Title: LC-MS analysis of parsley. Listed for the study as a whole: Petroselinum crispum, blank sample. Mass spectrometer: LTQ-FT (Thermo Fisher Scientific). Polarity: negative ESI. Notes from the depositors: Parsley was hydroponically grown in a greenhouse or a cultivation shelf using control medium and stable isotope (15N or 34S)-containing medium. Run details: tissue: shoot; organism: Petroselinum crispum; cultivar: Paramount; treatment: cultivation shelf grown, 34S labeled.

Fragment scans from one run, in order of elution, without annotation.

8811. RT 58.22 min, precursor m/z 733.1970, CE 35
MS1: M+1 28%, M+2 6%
399.2487 12
414.2746 14
537.3834 14
560.6248 14
565.1733 13
571.0950 12
577.5389 14
609.7947 17
617.5496 12
631.3304 28
633.6922 24
647.0222 58
649.2139 25
675.4103 15
688.5946 13
691.4731 100
698.8450 22
699.6640 34
712.6632 24
713.5540 23
716.6873 19
717.6797 43

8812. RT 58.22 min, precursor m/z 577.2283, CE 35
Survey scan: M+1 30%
172.9476 20
175.0551 34
191.1556 7
193.0993 5
215.2411 7
319.2369 3
335.3371 3
337.2616 9
401.2758 22
402.2375 3
432.0090 3
457.7703 4
458.9375 23
459.5523 19
498.4868 10
515.3730 9
517.2510 100
518.2929 17
541.3420 6
542.3271 5
559.2866 99
560.3867 64

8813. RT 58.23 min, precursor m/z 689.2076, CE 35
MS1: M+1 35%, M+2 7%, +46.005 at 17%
269.2270 1
587.2776 100
588.2772 37
605.2709 5
606.2979 2

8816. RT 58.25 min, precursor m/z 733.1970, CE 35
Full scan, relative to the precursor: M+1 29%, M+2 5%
325.3204 10
332.9543 18
513.3356 5
540.1579 7
557.2746 8
561.1871 10
563.5154 5
571.3457 16
605.3574 5
615.5496 10
641.4434 6
647.4131 27
649.4619 10
673.7993 7
675.3533 8
681.2275 11
687.1238 11
691.3690 100
699.3958 6
703.2889 8
716.5828 8
717.4520 11

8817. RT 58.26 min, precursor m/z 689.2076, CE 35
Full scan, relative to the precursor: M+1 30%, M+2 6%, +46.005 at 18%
269.1686 1
587.2657 100
588.2256 51
605.2700 4
606.3463 2

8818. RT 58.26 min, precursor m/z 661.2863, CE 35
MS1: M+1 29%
504.5325 1
505.3552 3
506.2842 5
570.3457 1
571.3681 4
587.4544 3
602.3985 2
603.3736 5
612.3337 3
613.4859 13
629.3101 3
630.5496 38
631.3491 100
644.2432 3
645.3256 12

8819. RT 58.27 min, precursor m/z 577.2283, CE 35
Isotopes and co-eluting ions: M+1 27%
173.0974 5
175.0404 21
191.0549 5
201.1722 14
214.9755 13
239.1412 8
337.0752 23
401.0677 13
458.4404 6
459.3952 21
460.4943 7
497.9977 6
515.3331 24
516.6775 12
517.4067 75
518.2310 33
532.2501 5
533.2872 6
534.5186 7
535.5620 5
559.2987 100
560.3371 79

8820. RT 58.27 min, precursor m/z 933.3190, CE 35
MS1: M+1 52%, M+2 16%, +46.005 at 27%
307.3745 1
389.2961 3
397.1392 2
415.2970 4
433.4296 1
455.2625 1
551.3169 1
565.4402 1
681.4771 1
713.2592 2
727.5034 1
729.5168 1
739.5096 8
757.4496 100
771.4780 7
799.2380 7
807.3273 2
809.4745 4
849.4338 2
865.5157 2
888.7263 3
889.4146 14

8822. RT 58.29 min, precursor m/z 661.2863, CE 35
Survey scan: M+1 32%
473.4768 1
504.2600 2
505.3375 7
506.2764 5
569.2230 2
570.2823 2
571.2944 3
586.4156 3
587.5240 3
601.2720 1
602.4003 7
603.3940 6
612.4004 9
613.3989 12
629.6053 10
630.4487 86
631.3624 100
644.3771 9
645.3142 13

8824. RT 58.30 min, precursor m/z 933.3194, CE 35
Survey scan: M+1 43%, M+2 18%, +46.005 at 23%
389.2360 3
397.3040 2
415.3740 3
457.3204 1
485.2974 2
499.3154 1
551.3582 1
681.2171 1
713.4604 1
739.3438 6
757.4308 100
771.4490 7
799.3127 10
807.4390 2
809.3278 5
847.2813 1
849.2664 1
887.9670 1
888.8596 3
889.5085 17

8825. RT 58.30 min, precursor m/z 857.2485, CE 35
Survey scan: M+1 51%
269.0669 2
587.3875 3
588.1409 1
606.3625 1
693.1906 2
725.5920 1
734.7286 2
752.9548 2
769.3535 2
771.3187 2
785.3862 2
787.4654 1
793.5170 1
794.1976 2
795.5577 5
812.4424 9
813.3146 100
820.7427 1
821.4319 2
834.9310 3
838.3979 3
839.2410 4

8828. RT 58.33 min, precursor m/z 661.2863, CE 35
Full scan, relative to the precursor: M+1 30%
473.4406 1
504.2829 2
505.3073 4
506.3530 4
569.4490 2
570.4850 2
571.4813 3
586.4243 2
587.4180 3
602.3724 3
603.3721 5
612.4231 5
613.4256 10
629.6192 7
630.4213 53
631.3218 100
644.3433 5
645.3453 11
